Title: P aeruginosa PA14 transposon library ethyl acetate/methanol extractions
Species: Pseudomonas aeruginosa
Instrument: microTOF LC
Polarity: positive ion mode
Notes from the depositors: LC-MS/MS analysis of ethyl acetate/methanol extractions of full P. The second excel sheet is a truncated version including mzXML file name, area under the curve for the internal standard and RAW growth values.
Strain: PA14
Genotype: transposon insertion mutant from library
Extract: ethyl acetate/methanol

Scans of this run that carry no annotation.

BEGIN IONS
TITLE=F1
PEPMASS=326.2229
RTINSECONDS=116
70.0662 14
70.9263 3
98.0569 3
116.0728 14
144.0603 3
146.0331 2
155.1600 4
159.1069 2
167.1167 4
172.0492 5
179.1238 2
180.0669 3
183.1566 5
190.0283 5
197.1342 4
211.1315 2
213.1241 100
214.1264 13
215.1340 3
228.1120 2
229.1591 3
261.1199 3
END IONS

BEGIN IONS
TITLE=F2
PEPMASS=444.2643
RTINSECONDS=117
70.0653 26
86.1003 14
116.0716 7
130.0515 13
133.0650 10
147.0787 41
169.1359 28
170.1399 12
173.1361 20
185.0929 8
197.1270 12
198.1254 10
201.1248 8
202.1257 7
227.1069 20
228.1111 14
230.1162 78
231.1067 16
244.1323 100
245.1351 14
251.1440 7
316.1879 7
END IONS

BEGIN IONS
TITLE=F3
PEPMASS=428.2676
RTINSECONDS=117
70.0682 11
86.0977 12
98.0632 6
101.0713 6
130.0515 11
147.0781 17
157.1352 12
166.1208 7
184.1521 7
185.1328 5
203.1017 6
211.1503 19
212.1515 6
213.0902 5
217.1233 27
218.1159 7
227.1072 13
244.1317 100
245.1376 15
296.1600 6
314.1742 39
315.1749 7
END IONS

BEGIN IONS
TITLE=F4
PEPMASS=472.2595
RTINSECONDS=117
116.0716 14
130.0540 15
180.1146 49
181.1006 100
183.1141 47
191.0868 19
201.1301 13
208.1101 80
209.0978 60
213.1210 14
227.1051 29
229.1200 48
244.1367 18
245.1218 13
261.1281 14
338.1352 21
344.1812 21
355.1589 54
356.1628 13
359.1511 12
454.2358 60
455.2297 16
END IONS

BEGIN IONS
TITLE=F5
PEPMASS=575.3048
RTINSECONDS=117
70.0648 17
115.0917 10
120.0808 24
147.1099 15
188.1142 15
198.1223 12
199.1014 12
201.1211 15
215.1421 19
216.1027 21
217.1320 81
226.1200 32
230.1115 21
234.1091 29
244.1289 29
245.1320 76
314.1391 23
331.1647 47
382.4560 13
410.2057 13
428.2093 100
429.2130 26
END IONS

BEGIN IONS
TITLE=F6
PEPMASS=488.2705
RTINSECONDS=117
120.0845 24
147.0803 36
158.0875 7
181.0966 10
183.1497 8
195.1193 15
213.1237 9
215.1441 13
217.1331 32
226.1170 10
229.1582 41
244.1317 92
245.1330 34
258.1151 11
259.0948 10
261.1281 9
341.1859 100
342.1898 26
344.1751 8
356.1493 18
373.1742 21
375.1863 9
END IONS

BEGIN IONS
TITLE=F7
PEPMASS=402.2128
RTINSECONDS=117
72.0797 16
116.0751 20
142.0479 29
148.0658 37
158.0554 12
159.0789 88
161.0827 19
173.0932 15
187.0749 100
197.1367 24
213.1181 12
215.1356 24
228.1408 12
231.1254 19
237.1035 14
246.1789 15
254.1225 12
288.1310 12
299.1732 16
302.1240 12
327.1657 13
374.6926 16
END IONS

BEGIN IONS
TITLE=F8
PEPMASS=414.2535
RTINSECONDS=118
70.0667 8
86.0992 9
116.0706 7
130.0529 15
131.0565 2
143.1199 9
147.0785 34
171.1462 3
213.1234 13
214.1301 3
227.1067 10
244.1316 100
245.1346 10
END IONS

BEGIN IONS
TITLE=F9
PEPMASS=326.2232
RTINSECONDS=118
70.0664 13
82.0679 4
84.0427 3
86.0980 6
97.0684 3
111.0927 3
116.0718 18
119.9767 4
120.0508 4
126.0558 3
146.0327 3
183.1512 7
184.1527 5
190.0358 6
211.1485 5
212.1110 4
213.1266 100
214.1310 14
215.1368 7
216.1435 3
229.1563 8
276.1725 4
END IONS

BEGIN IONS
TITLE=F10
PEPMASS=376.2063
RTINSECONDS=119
116.0715 14
125.0753 12
136.0792 18
153.1043 45
155.0868 18
181.0964 28
182.1132 12
183.0777 10
211.1420 10
229.1563 70
230.1491 10
233.1279 39
234.1389 12
239.1447 27
248.1772 11
262.1095 10
267.1321 14
279.1223 13
294.1823 12
312.1972 100
313.1894 28
358.1852 10
END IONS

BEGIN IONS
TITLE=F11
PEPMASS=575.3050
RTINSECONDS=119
70.0647 13
98.0631 11
102.0540 16
120.0814 47
126.0558 15
213.1180 14
216.1012 22
217.1348 68
218.1412 15
226.1251 28
227.0931 10
230.1186 9
244.1335 25
245.1305 46
246.1314 23
268.0904 11
331.1632 53
342.1779 12
360.2025 9
428.2160 100
429.2125 10
430.2224 10
END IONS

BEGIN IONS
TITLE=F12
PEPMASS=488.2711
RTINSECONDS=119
70.0701 13
102.0578 7
116.0715 8
120.0845 15
147.0792 28
153.0747 10
181.0911 10
182.0492 20
197.1329 10
203.0871 9
213.1212 10
217.1346 30
223.0811 10
227.1005 11
229.1564 70
230.1549 8
244.1326 100
245.1342 32
291.1379 8
341.1839 71
342.1846 9
373.1689 9
END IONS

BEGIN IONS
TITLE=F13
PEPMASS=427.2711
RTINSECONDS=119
70.0687 6
86.0982 9
98.0631 6
116.0715 7
130.1169 6
155.1163 6
169.1353 13
183.1493 16
190.1037 6
196.1131 6
211.1439 15
213.1212 11
216.1435 7
217.1203 100
218.1208 17
244.1320 17
245.1221 7
300.1550 7
314.1752 67
322.1546 7
357.2087 6
358.2093 6
END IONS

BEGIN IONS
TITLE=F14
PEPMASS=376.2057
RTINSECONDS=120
70.0675 34
86.0996 33
136.0775 57
137.0813 16
147.1134 12
153.1085 43
155.0845 38
181.0991 33
217.1064 19
221.1292 22
229.1585 87
230.1591 22
233.1248 100
234.1369 19
239.1472 14
248.1862 15
266.1580 14
267.1371 31
294.1850 44
295.1770 21
312.1959 86
314.1939 18
END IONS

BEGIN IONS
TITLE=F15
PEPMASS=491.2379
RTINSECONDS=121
70.0685 9
120.0856 27
126.0608 9
147.0785 15
171.0800 27
181.0941 9
182.0485 75
183.0537 16
183.1496 13
199.0746 10
203.1057 8
217.1359 39
221.0596 10
229.1584 100
230.1606 7
244.1340 42
245.1311 24
246.0476 14
246.1308 8
263.0763 16
341.1843 25
427.2154 11
END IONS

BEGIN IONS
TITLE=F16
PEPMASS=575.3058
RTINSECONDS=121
86.1003 10
106.0579 10
120.0847 19
188.1116 12
198.1246 9
213.1253 10
216.0984 17
217.1348 65
218.1333 9
226.1193 21
227.1227 16
244.1294 16
245.1353 22
246.1325 19
314.1306 18
323.1647 13
324.1814 10
331.1642 36
342.2001 12
428.2146 100
429.2118 23
442.2491 9
END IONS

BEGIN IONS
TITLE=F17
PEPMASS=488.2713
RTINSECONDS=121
120.0843 20
126.0559 8
136.0783 13
147.0826 17
171.0823 13
181.0999 13
182.0470 39
183.1522 11
213.1137 9
215.1419 11
217.1372 29
218.1416 12
227.1053 11
229.1546 100
230.1612 8
244.1299 82
245.1303 34
246.1329 11
247.1400 8
263.0724 7
341.1842 62
342.1903 14
END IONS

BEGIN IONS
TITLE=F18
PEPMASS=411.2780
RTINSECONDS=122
70.0665 4
72.0839 3
116.0742 11
144.0755 2
171.1517 13
172.1522 2
200.1518 4
213.1258 100
214.1285 10
215.1341 3
221.1006 2
END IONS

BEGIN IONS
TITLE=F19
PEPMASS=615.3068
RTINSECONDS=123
129.1054 7
150.0610 8
181.1009 6
195.1134 4
205.0961 3
209.0952 7
222.1239 8
229.1545 2
240.1359 14
247.1135 100
248.1198 9
249.1126 6
261.1325 2
286.1393 6
333.1583 3
341.1771 3
351.1692 12
358.1450 4
369.1751 13
370.1790 3
376.1554 3
466.2319 5
END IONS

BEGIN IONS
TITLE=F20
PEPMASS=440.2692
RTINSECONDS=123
70.0682 17
87.0620 17
120.0840 15
156.1193 15
167.0838 34
183.1543 25
184.1140 53
195.0739 29
196.0633 60
211.1503 35
212.1054 100
213.1028 20
220.1539 16
229.1562 39
230.1157 56
307.9571 16
310.1420 34
325.2029 13
326.2020 19
327.1686 50
328.1664 22
412.2191 14
END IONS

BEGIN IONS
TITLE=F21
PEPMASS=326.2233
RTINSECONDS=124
70.0656 10
86.0985 3
98.0612 3
116.0747 15
117.0763 3
167.1630 2
183.1520 10
190.0336 7
209.1033 3
213.1267 100
214.1277 14
215.1410 7
229.1522 3
END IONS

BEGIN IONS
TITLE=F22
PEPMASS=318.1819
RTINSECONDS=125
70.0657 15
84.0857 16
102.0928 12
120.0858 21
125.0766 16
129.1035 9
135.0909 8
147.1155 14
153.1057 23
160.0732 10
173.1293 16
181.0963 14
217.1332 16
226.1651 10
227.1239 30
228.1343 12
244.1674 41
245.1307 10
255.1140 29
300.1716 100
301.1766 20
302.1821 13
END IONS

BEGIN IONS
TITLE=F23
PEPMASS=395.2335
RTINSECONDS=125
70.0648 14
110.0749 45
120.0816 18
132.0582 14
147.1110 16
155.0955 91
166.0963 14
181.0999 14
183.1471 27
195.1161 20
217.1217 72
221.1040 26
226.1333 20
235.1280 25
245.1086 18
246.1328 22
248.1227 25
249.1003 68
266.1272 100
267.1190 25
328.1474 15
345.1693 27
END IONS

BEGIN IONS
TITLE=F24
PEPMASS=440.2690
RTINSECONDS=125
70.0648 11
86.1003 11
116.0748 11
126.0577 10
167.0870 23
171.0815 15
181.1014 21
183.1458 36
184.1102 27
195.0775 18
196.0622 68
197.1258 20
211.1435 31
212.1052 100
213.0884 46
226.1569 12
229.1517 28
230.1171 30
286.1690 16
310.1375 18
325.1863 15
327.1687 47
END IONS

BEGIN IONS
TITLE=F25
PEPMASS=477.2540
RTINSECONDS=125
122.0733 9
144.0833 8
150.0577 33
151.0631 40
157.0954 10
168.0676 16
188.0356 8
214.0555 28
217.1039 10
221.1051 12
226.1263 8
227.1120 10
228.1410 11
229.1555 100
233.1316 8
237.1206 15
244.1638 8
249.0943 20
369.2103 8
378.1339 23
379.1318 9
381.1236 8
END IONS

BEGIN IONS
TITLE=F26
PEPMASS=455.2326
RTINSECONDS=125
70.0643 9
102.0587 14
129.1229 8
131.0712 6
167.0833 27
168.0945 7
169.1354 11
181.1136 13
183.1488 10
190.0863 6
196.0822 6
211.1455 5
213.0811 6
215.1421 100
216.1439 19
223.0670 8
231.0964 6
241.0833 8
245.1230 7
267.1697 5
282.1257 7
443.2320 6
END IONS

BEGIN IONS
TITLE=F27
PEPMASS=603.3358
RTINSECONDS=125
136.0819 11
147.0795 13
148.0787 5
169.1348 16
181.0999 5
197.1323 11
198.1319 4
215.1359 3
217.0891 3
227.1064 8
228.1121 3
233.1320 14
244.1301 100
245.1337 14
261.1308 3
262.1314 4
286.1547 2
342.1790 6
360.1945 8
361.2006 4
407.1980 10
504.2469 4
END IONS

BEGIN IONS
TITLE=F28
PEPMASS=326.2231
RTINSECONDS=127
69.9810 4
70.0662 7
71.0641 3
84.0740 3
86.0961 7
116.0727 20
120.0427 3
129.1014 3
146.0309 4
183.1547 12
189.1300 4
190.0364 7
208.1105 6
213.1264 100
214.1298 8
215.1386 4
229.1575 15
230.1579 5
251.1481 4
254.1738 3
255.1605 3
320.9211 3
END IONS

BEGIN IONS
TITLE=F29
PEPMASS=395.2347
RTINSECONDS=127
70.0703 14
86.1005 13
110.0738 52
111.0728 9
120.0817 17
155.0958 70
183.1514 22
199.1117 14
207.1236 13
209.0943 15
217.1212 84
220.1166 18
231.0871 11
245.1162 21
249.1018 37
250.1012 16
266.1267 100
314.1730 13
322.1716 10
328.1434 10
334.1801 12
345.1675 23
END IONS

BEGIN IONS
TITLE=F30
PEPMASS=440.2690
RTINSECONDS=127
86.1005 10
116.0787 9
125.0760 14
126.0561 9
167.0838 12
169.1349 12
171.0819 15
183.1519 10
184.1104 13
195.0813 12
196.0669 43
211.1462 14
212.1061 100
213.1068 14
229.1580 50
244.1741 12
286.1659 20
309.1461 11
325.1931 14
326.2075 15
327.1700 16
423.2201 10
END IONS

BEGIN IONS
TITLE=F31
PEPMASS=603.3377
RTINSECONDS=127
136.0795 6
147.0798 11
169.1370 10
197.1319 17
227.1049 4
233.1287 10
244.1315 100
245.1318 9
246.1389 2
261.1249 7
326.1729 3
360.1902 4
407.1878 9
408.1966 3
504.2523 7
END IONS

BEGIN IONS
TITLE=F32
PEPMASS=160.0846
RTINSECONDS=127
67.0205 16
75.0259 29
77.0421 34
89.0468 26
90.0480 21
95.0510 44
96.0540 24
102.0478 23
105.0703 15
116.0541 28
117.0561 35
118.0664 100
119.0711 25
130.0709 41
131.0714 41
132.0749 19
133.0858 15
142.0708 20
144.0529 19
145.0568 80
158.0638 20
END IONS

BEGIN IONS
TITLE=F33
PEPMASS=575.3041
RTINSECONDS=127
120.0846 11
150.0504 8
195.1109 8
198.1233 9
199.0780 7
215.1399 16
216.1006 23
217.1348 87
226.1198 23
230.1169 14
231.1289 9
245.1336 68
295.1768 9
314.1387 8
323.1773 12
331.1640 44
341.1835 7
413.0228 7
428.2168 100
429.2096 18
452.2419 7
470.2557 9
END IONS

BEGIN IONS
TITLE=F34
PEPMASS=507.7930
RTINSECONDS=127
110.0762 7
159.0992 12
181.1001 18
191.0851 13
197.1281 8
208.1131 14
217.1193 100
224.1145 9
235.1165 11
237.1197 27
266.1289 38
296.1606 10
300.1512 13
314.1734 47
345.1596 14
346.1571 17
363.1804 30
446.2029 9
473.2266 9
474.2123 18
475.2182 8
491.2300 11
END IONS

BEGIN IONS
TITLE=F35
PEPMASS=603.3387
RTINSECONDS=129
130.0523 2
136.0778 4
147.0798 10
169.1354 10
197.1321 13
227.1046 5
233.1311 5
244.1340 100
245.1349 10
261.1263 6
360.1963 5
407.1923 6
504.2453 4
END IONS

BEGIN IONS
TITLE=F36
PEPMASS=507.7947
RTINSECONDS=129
70.0662 10
155.0934 10
181.0986 22
191.0849 8
208.1100 8
217.1211 100
232.1344 8
235.1220 10
237.1195 9
266.1270 36
300.1486 10
314.1747 60
315.1778 7
328.1826 9
329.1879 10
345.1669 12
346.1626 10
363.1779 27
473.2277 11
474.2140 24
475.2185 8
491.2356 9
END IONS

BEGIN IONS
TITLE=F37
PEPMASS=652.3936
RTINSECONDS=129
70.0669 2
181.1017 5
195.1152 3
207.1030 4
208.1101 12
209.0970 4
211.1454 3
217.1209 32
226.1196 5
276.1733 6
294.1886 3
314.1749 100
315.1763 17
321.1934 5
322.1793 12
323.1790 2
339.2043 17
340.2065 2
419.2328 2
427.2593 4
634.3560 10
635.3612 3
END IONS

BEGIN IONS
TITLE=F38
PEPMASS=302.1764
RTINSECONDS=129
70.0685 59
72.0829 23
84.0457 27
85.0567 11
119.0571 38
130.0545 34
131.0697 22
136.0800 54
145.0590 11
147.0782 26
151.0591 11
151.1218 11
159.1070 12
164.0737 11
167.0809 13
169.1359 85
179.0949 13
197.1315 45
227.1077 43
233.1311 100
234.1381 29
244.1311 46
END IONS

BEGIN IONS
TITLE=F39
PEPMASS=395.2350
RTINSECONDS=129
70.0662 17
110.0739 100
111.0727 12
138.0652 11
155.0969 55
169.0998 10
181.0969 9
183.1557 12
211.1473 9
217.1202 61
218.1248 12
221.1024 11
235.1299 14
245.1136 19
246.1276 16
249.0963 22
266.1283 70
267.1287 14
314.1783 14
329.1509 10
345.1656 14
363.1776 9
END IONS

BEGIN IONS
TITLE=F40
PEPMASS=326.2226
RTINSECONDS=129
70.0653 70
84.0487 16
86.0947 18
116.0706 37
146.0255 28
172.0396 17
181.1046 28
183.1515 89
190.0340 52
207.1029 23
208.1113 57
209.0959 33
213.1217 81
215.1424 44
217.1167 17
229.1604 100
276.1723 62
277.1703 16
293.2042 17
304.1660 15
321.1962 19
322.1786 18
END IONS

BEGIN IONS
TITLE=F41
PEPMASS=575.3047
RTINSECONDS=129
120.0829 42
183.1471 10
195.1284 12
198.1272 12
215.1397 10
216.1030 9
217.1328 46
218.1324 13
226.1238 27
230.1159 18
234.1081 13
244.1388 15
245.1293 100
313.1517 14
323.1736 12
331.1632 65
332.1644 14
342.1837 13
428.2163 95
429.2264 12
470.2372 10
479.1568 9
END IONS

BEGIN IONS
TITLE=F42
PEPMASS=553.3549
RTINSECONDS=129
110.0741 3
126.0560 3
130.0536 4
147.0818 7
169.1378 3
180.1090 3
183.1526 13
197.1308 3
211.1439 23
212.1114 4
213.0899 3
226.1389 3
227.1090 7
229.1536 4
244.1310 100
245.1332 7
310.2107 10
325.1823 4
326.1975 3
327.1544 4
407.2713 3
440.2447 3
END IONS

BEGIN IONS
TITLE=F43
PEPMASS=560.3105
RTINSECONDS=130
86.0995 4
140.0708 4
159.0787 2
168.0654 3
169.0994 3
199.1116 6
203.1033 18
204.1062 7
211.1502 3
217.1212 100
218.1234 4
219.1204 2
231.1000 31
232.1095 3
245.1165 8
247.1129 3
263.1311 2
330.2038 4
END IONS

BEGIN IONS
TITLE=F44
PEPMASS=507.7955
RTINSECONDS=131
110.0748 27
155.0949 13
181.0976 12
191.0847 11
208.1082 10
217.1206 100
218.1250 8
235.1257 8
237.1211 16
246.1220 12
249.0971 10
266.1267 24
300.1478 8
314.1720 58
328.1824 15
345.1676 19
346.1577 28
363.1777 31
446.2177 8
473.2267 11
474.2098 24
491.2325 11
END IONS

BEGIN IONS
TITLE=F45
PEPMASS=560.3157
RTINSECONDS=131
70.0677 2
86.0976 3
140.0747 2
185.0913 4
199.1078 3
203.1058 30
204.1061 4
211.1454 3
217.1208 100
218.1239 7
231.1003 39
232.1003 3
245.1217 3
330.2039 4
END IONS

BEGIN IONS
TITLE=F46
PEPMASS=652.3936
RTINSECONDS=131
180.1148 6
181.1001 6
208.1098 10
209.1001 3
211.1458 7
217.1213 30
218.1233 5
226.1203 7
276.1743 9
296.1627 4
314.1723 100
315.1769 9
316.1856 3
321.1941 9
322.1801 21
339.2019 20
391.2351 3
427.2553 6
436.2588 2
634.3552 8
635.3502 3
END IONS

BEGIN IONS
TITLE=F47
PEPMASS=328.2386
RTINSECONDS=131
70.0659 16
84.0485 6
86.1002 4
95.0631 3
116.0751 6
131.0564 4
169.1410 9
172.0463 3
174.0277 4
180.0461 3
180.1204 6
183.1506 25
199.1102 6
207.0970 6
208.1095 9
209.1027 5
213.1249 20
215.1394 37
216.1435 9
229.1573 100
230.1572 12
277.1795 5
END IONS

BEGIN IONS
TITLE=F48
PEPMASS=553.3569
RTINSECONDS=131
98.0631 3
147.0790 11
167.0821 5
169.1334 3
183.1531 15
184.1126 3
197.1310 4
201.1254 4
211.1455 15
212.1078 16
217.1199 2
227.1117 4
230.1173 2
244.1316 100
245.1308 6
292.1995 3
310.2134 5
311.2117 2
325.1917 2
327.1689 4
END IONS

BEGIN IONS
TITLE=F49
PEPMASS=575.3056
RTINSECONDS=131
70.0652 15
86.1002 13
98.0631 15
120.0835 33
136.0852 14
171.1113 15
198.1311 17
213.1198 13
216.0960 20
217.1353 89
218.1357 16
226.1207 43
244.1359 16
245.1303 60
286.1542 14
314.1633 14
315.1379 21
323.1723 25
331.1609 86
428.2138 100
429.2074 33
470.2350 19
END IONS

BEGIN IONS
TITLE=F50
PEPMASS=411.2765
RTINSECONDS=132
70.0700 14
110.0719 14
119.0499 10
120.0859 14
130.0847 8
136.0502 8
153.1051 15
154.1057 8
158.1033 10
168.0651 9
169.1327 9
188.1140 8
211.1498 8
213.1258 100
215.1419 7
228.1213 13
229.1140 8
251.1068 12
256.1176 8
305.1001 9
365.2409 8
380.1406 9
END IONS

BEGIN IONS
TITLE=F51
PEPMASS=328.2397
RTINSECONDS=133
70.0656 13
71.0641 5
84.0486 3
98.0605 4
126.0630 4
167.1492 3
169.1360 4
172.0412 4
180.1200 5
183.1493 14
184.1545 4
207.1020 4
208.1169 4
213.1259 18
215.1414 43
216.1419 8
217.1191 5
229.1575 100
230.1606 8
231.1737 3
276.1696 4
321.1873 5
END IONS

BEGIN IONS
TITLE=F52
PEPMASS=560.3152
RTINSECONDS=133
70.0665 4
141.1104 4
169.1004 6
185.0928 5
187.0750 4
199.1119 7
203.1042 36
211.1469 4
217.1219 100
218.1231 10
229.1474 5
230.1167 3
231.1007 63
232.0980 6
241.1040 3
245.1162 21
246.1244 3
330.2010 3
331.2096 4
348.1476 4
360.1986 4
411.1068 5
END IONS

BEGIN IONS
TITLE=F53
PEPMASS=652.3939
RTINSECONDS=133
180.1146 4
181.1004 8
199.1075 4
208.1125 12
209.0948 5
211.1439 5
213.1298 4
217.1214 30
226.1175 7
229.1530 6
276.1718 8
296.1616 6
314.1737 100
315.1793 17
321.1897 6
322.1774 8
339.2059 18
340.2094 6
419.2295 4
427.2671 4
436.2561 7
634.3565 15
END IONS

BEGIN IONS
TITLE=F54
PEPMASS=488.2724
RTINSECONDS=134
70.0637 33
86.1011 11
120.0839 26
126.0630 11
130.0515 13
131.0492 11
182.0874 13
183.1469 32
199.1103 11
217.1375 63
227.1070 10
233.1332 13
244.1294 100
245.1201 47
246.1146 11
257.1286 11
261.1198 13
272.1516 11
273.1725 13
341.1833 92
342.1909 19
377.1517 15
END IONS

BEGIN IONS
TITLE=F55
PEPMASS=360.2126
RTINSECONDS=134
84.0445 12
104.0533 11
113.1172 5
120.0787 7
121.0823 6
127.0309 7
153.1354 5
158.9862 5
167.0569 5
169.0582 7
181.0975 15
183.1640 5
201.1120 5
207.0944 7
221.0816 5
226.1156 9
227.1598 6
229.1567 100
230.1637 10
247.1120 11
264.1463 5
269.1003 7
END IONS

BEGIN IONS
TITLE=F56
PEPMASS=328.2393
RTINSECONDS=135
70.0679 15
86.0965 8
139.1305 3
148.0037 2
167.1543 2
169.1385 4
183.1457 7
191.0344 2
206.1142 2
208.1047 5
211.1464 3
215.1426 100
216.1474 11
229.1568 36
230.1576 7
END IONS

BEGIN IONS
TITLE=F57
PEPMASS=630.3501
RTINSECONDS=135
120.0830 4
129.1062 7
147.0806 6
227.1033 5
240.1372 4
241.1355 3
244.1321 100
245.1331 15
337.1954 3
359.2104 2
369.1932 5
370.1904 2
387.2027 5
391.1947 9
456.2505 2
484.2591 3
END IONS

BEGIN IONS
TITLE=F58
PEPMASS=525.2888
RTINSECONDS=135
70.0665 5
129.1056 3
147.0786 13
148.0735 3
169.9295 2
182.0789 2
190.1301 2
198.1312 3
201.1265 4
211.1444 3
212.1422 3
213.1313 3
217.1098 2
226.1164 4
227.1049 12
244.1305 100
245.1344 11
272.8881 2
314.1725 4
377.1394 2
394.1545 4
441.2076 3
END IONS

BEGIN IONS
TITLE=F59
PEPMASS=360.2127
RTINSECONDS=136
70.0274 8
70.0691 6
71.0713 5
84.0447 7
99.0566 8
104.0533 17
114.0955 7
148.0580 6
150.0607 7
153.1026 6
183.1469 17
201.1275 24
217.1160 6
228.1093 6
229.1571 100
230.1591 23
231.1544 7
239.1394 6
247.1190 21
249.1014 6
263.1425 9
278.1888 6
END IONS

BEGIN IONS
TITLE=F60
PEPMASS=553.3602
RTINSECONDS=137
130.0530 2
147.0796 13
169.1357 2
183.1520 10
211.1471 21
227.1064 4
244.1337 100
245.1347 8
310.2159 3
343.1991 2
END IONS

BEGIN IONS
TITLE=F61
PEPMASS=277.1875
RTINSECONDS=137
70.0670 42
84.0446 20
86.0980 32
87.1025 10
98.0610 8
130.0505 38
137.0630 11
138.1322 7
147.0772 19
165.1413 9
166.1451 7
167.1515 7
169.1370 41
170.1393 8
183.1515 100
184.1607 9
194.1266 12
197.1315 7
211.1472 66
227.1000 18
244.1332 35
264.2079 11
END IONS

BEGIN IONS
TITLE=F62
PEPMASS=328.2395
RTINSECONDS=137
70.0653 16
86.0942 11
98.0630 6
120.0882 8
136.0724 6
146.0239 10
174.0501 6
183.1502 8
184.1520 7
201.9079 6
211.1404 7
212.1604 6
213.1270 10
215.1417 100
216.1462 16
218.0966 7
229.1604 47
230.1562 9
233.0961 6
249.1600 6
322.1683 7
325.7793 8
END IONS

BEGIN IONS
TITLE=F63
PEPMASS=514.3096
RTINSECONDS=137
70.0682 16
127.0881 11
155.0834 52
159.0790 12
169.1372 14
187.0755 21
197.1311 38
243.1359 44
254.1519 14
256.1364 15
261.1476 10
284.1263 100
285.1294 15
302.1363 23
318.1653 20
355.2040 12
369.2075 8
383.1949 18
397.2093 14
401.2034 8
415.2202 89
416.2205 17
END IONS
